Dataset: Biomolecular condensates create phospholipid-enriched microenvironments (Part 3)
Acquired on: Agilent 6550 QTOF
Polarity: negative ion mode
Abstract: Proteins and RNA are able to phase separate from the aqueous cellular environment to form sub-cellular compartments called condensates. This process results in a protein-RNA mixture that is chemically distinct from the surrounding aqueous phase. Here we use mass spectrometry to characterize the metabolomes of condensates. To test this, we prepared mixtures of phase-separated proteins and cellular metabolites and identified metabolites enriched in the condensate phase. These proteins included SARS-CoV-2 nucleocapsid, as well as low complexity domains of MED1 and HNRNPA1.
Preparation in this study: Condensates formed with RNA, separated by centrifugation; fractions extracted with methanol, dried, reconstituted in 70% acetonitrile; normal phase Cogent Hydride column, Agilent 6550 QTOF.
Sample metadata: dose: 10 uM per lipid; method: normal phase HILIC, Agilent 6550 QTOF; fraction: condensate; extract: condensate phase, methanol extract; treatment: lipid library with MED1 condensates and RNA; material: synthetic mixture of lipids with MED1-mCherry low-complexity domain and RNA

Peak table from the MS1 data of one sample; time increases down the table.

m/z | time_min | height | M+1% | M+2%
481.021 | 1.50 | 1.0e4 | - | -
587.022 | 1.50 | 1.0e4 | - | -
255.053 | 1.50 | 1.0e4 | - | -
513.023 | 1.50 | 1.0e4 | - | -
484.020 | 1.50 | 1.0e4 | - | -
399.016 | 1.50 | 1.0e4 | - | -
495.022 | 1.50 | 1.0e4 | - | -
416.020 | 1.50 | 1.0e4 | - | -
323.007 | 1.50 | 9.9e3 | - | -
400.011 | 1.50 | 9.8e3 | - | -
579.025 | 1.50 | 9.7e3 | - | -
265.009 | 1.50 | 9.6e3 | - | -
633.029 | 1.50 | 9.5e3 | - | -
511.022 | 1.50 | 9.4e3 | - | -
623.023 | 1.50 | 9.4e3 | - | -
431.021 | 1.50 | 9.4e3 | - | -
591.028 | 1.50 | 9.3e3 | - | -
637.028 | 1.50 | 9.2e3 | - | -
494.024 | 1.50 | 9.1e3 | - | -
663.028 | 1.50 | 9.0e3 | - | -
445.020 | 1.50 | 9.0e3 | - | -
306.010 | 1.50 | 8.9e3 | - | -
332.139 | 1.52 | 3.5e4 | - | -
581.292 | 1.52 | 1.7e4 | - | -
137.892 | 1.52 | 1.6e4 | - | -
567.312 | 1.52 | 1.5e4 | - | -
373.011 | 1.52 | 1.4e4 | - | -
245.990 | 1.52 | 1.3e4 | - | -
563.026 | 1.52 | 1.3e4 | - | -
487.019 | 1.52 | 1.3e4 | - | -
531.022 | 1.52 | 1.2e4 | - | -
537.021 | 1.52 | 1.2e4 | - | -
499.019 | 1.52 | 1.2e4 | - | -
486.019 | 1.52 | 1.2e4 | - | -
479.014 | 1.52 | 1.1e4 | - | -
583.030 | 1.52 | 1.0e4 | - | -
581.023 | 1.52 | 1.0e4 | - | -
645.024 | 1.52 | 1.0e4 | - | -
561.029 | 1.52 | 9.8e3 | - | -
541.019 | 1.52 | 9.8e3 | - | -
559.023 | 1.52 | 9.5e3 | - | -
451.020 | 1.52 | 9.3e3 | - | -
631.027 | 1.52 | 9.3e3 | - | -
569.026 | 1.52 | 9.2e3 | - | -
500.024 | 1.52 | 8.5e3 | - | -
137.025 | 1.54 | 3.3e4 | - | -
429.297 | 1.54 | 3.0e4 | - | -
144.992 | 1.54 | 2.9e4 | - | -
485.082 | 1.54 | 2.5e4 | - | -
244.989 | 1.54 | 1.8e4 | - | -
276.997 | 1.54 | 1.8e4 | - | -
180.990 | 1.54 | 1.6e4 | - | -
445.291 | 1.54 | 1.5e4 | - | -
492.092 | 1.54 | 1.4e4 | - | -
376.997 | 1.54 | 1.3e4 | - | -
528.029 | 1.54 | 1.3e4 | - | -
472.123 | 1.54 | 1.2e4 | - | -
324.013 | 1.54 | 1.1e4 | - | -
467.021 | 1.54 | 1.1e4 | - | -
402.016 | 1.54 | 1.0e4 | - | -
477.016 | 1.54 | 9.8e3 | - | -
466.020 | 1.54 | 9.5e3 | - | -
609.026 | 1.54 | 8.8e3 | - | -
635.030 | 1.54 | 8.6e3 | - | -
154.064 | 1.55 | 3.4e4 | - | -
431.312 | 1.55 | 2.7e4 | - | -
433.326 | 1.55 | 2.4e4 | - | -
194.992 | 1.55 | 2.1e4 | - | -
429.926 | 1.55 | 1.9e4 | - | -
583.305 | 1.55 | 1.7e4 | - | -
392.022 | 1.55 | 1.4e4 | - | -
470.033 | 1.55 | 1.3e4 | - | -
505.014 | 1.55 | 1.3e4 | - | -
433.072 | 1.55 | 1.2e4 | - | -
464.031 | 1.55 | 1.2e4 | - | -
467.017 | 1.55 | 1.1e4 | - | -
353.007 | 1.55 | 1.1e4 | - | -
529.024 | 1.55 | 1.0e4 | - | -
461.021 | 1.55 | 1.0e4 | - | -
451.024 | 1.55 | 9.1e3 | - | -
530.028 | 1.55 | 8.9e3 | - | -
388.298 | 1.57 | 3.7e4 | 31 | 34
317.225 | 1.57 | 3.1e4 | - | -
155.071 | 1.57 | 2.8e4 | - | -
319.237 | 1.57 | 2.5e4 | - | -
293.205 | 1.57 | 2.2e4 | - | -
192.991 | 1.57 | 1.7e4 | - | -
526.024 | 1.57 | 1.4e4 | - | -
230.994 | 1.57 | 1.2e4 | - | -
459.010 | 1.57 | 1.1e4 | - | -
555.022 | 1.57 | 1.1e4 | - | -
435.015 | 1.57 | 1.0e4 | - | -
242.991 | 1.57 | 1.0e4 | - | -
229.962 | 1.57 | 1.0e4 | - | -
527.023 | 1.57 | 1.0e4 | - | -
302.012 | 1.57 | 9.8e3 | - | -
503.016 | 1.57 | 9.7e3 | - | -
509.019 | 1.57 | 8.9e3 | - | -
515.027 | 1.57 | 8.8e3 | - | -
468.024 | 1.57 | 8.4e3 | - | -
